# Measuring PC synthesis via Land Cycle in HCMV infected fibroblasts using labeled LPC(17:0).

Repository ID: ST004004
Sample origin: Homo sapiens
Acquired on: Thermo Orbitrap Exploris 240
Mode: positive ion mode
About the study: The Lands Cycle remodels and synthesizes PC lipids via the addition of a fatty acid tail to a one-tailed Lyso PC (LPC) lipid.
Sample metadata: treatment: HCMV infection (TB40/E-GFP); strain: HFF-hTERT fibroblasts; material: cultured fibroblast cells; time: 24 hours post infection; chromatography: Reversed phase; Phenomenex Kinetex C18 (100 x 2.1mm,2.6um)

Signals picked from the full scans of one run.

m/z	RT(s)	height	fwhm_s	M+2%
572.335	262	3.1e5	18	-
596.335	262	1.4e5	16	-
253.253	262	6.9e4	19	-
311.179	262	2.6e5	18	-
360.363	262	1.8e5	18	-
508.340	262	1.6e5	17	-
531.291	262	1.4e5	18	-
644.495	262	1.2e5	12	-
548.335	262	9.4e4	19	-
732.548	262	8.7e4	14	-
554.288	263	2.4e5	18	-
273.091	263	1.9e5	18	-
446.420	263	1.7e5	15	-
265.253	263	1.1e5	24	-
400.342	263	1.5e5	21	-
678.255	263	1.4e5	28	-
573.338	264	1.2e5	16	-
576.270	264	7.3e4	17	-
229.235	265	1.6e5	18	-
317.181	265	7.1e4	14	-
556.442	265	1.7e5	13	-
600.468	265	1.5e5	13	-
416.295	265	1.2e5	14	-
328.321	265	7.4e4	14	-
530.288	266	4.1e5	18	-
570.356	266	1.5e5	18	-
389.269	266	9.0e4	17	-
552.270	267	1.7e5	17	-
512.416	267	1.5e5	14	-
808.216	268	9.6e4	14	-
1598.399	268	6.6e4	13	62
528.309	268	4.2e5	18	-
346.332	268	1.6e5	20	-
387.290	268	1.4e5	16	-
574.252	268	8.8e4	17	-
550.291	269	1.9e5	16	-
337.156	269	1.1e5	14	-
572.273	269	6.8e4	17	-
707.456	270	1.3e5	14	-
808.718	271	8.3e4	13	-
325.235	272	1.8e5	13	-
498.257	272	7.4e4	9	-
454.293	272	2.4e5	14	-
402.394	273	4.6e5	16	-
706.453	273	3.2e5	14	-
580.361	273	1.4e5	16	-
502.353	273	1.1e5	14	-
828.250	274	5.3e5	9	15
546.356	274	4.8e5	15	-
833.205	274	2.8e5	11	-
285.242	274	1.6e5	13	-
363.311	274	8.6e4	13	-
384.384	274	8.2e4	10	-
711.408	274	7.6e4	13	-
696.444	274	6.2e4	14	-
518.322	274	3.8e5	16	-
648.424	274	2.9e5	18	-
363.289	274	1.9e5	13	-
505.312	274	1.7e5	13	-
336.326	274	1.5e5	13	-
444.332	274	1.5e5	9	-
468.390	274	1.2e5	12	-
424.363	274	1.0e5	10	-
380.337	274	8.8e4	9	-
1367.285	275	3.6e5	15	42
608.392	275	3.1e5	14	-
594.377	275	2.1e5	14	-
476.275	275	1.2e5	14	-
426.358	275	1.1e5	14	-
556.304	275	1.3e5	13	-
281.248	276	9.3e4	32	-
358.368	277	8.7e5	13	-
504.309	277	5.0e5	13	-
834.208	277	1.4e5	10	-
365.193	277	1.4e5	9	-
609.396	277	1.1e5	13	-
519.325	277	1.0e5	14	-
690.458	277	9.8e4	13	-
598.351	277	9.1e4	14	-
438.379	277	7.8e4	48	-
484.384	277	7.0e4	16	-
524.335	277	2.9e5	13	-
343.212	277	1.5e5	11	-
649.427	277	9.9e4	18	-
904.237	277	8.1e4	9	-
251.047	277	7.5e4	15	-
319.284	278	1.3e5	11	-
658.510	278	6.2e4	22	-
1554.372	279	2.9e5	15	-
1556.378	279	1.7e5	13	-
606.377	279	1.1e5	15	-
241.068	279	1.7e5	12	-
339.289	280	3.6e5	14	5
480.309	280	8.8e5	16	-
524.361	280	2.6e5	19	-
586.243	281	6.3e4	14	-
624.320	282	9.5e4	11	-
242.248	283	5.9e5	13	-
583.324	283	4.5e5	11	7
303.232	283	2.8e5	12	-
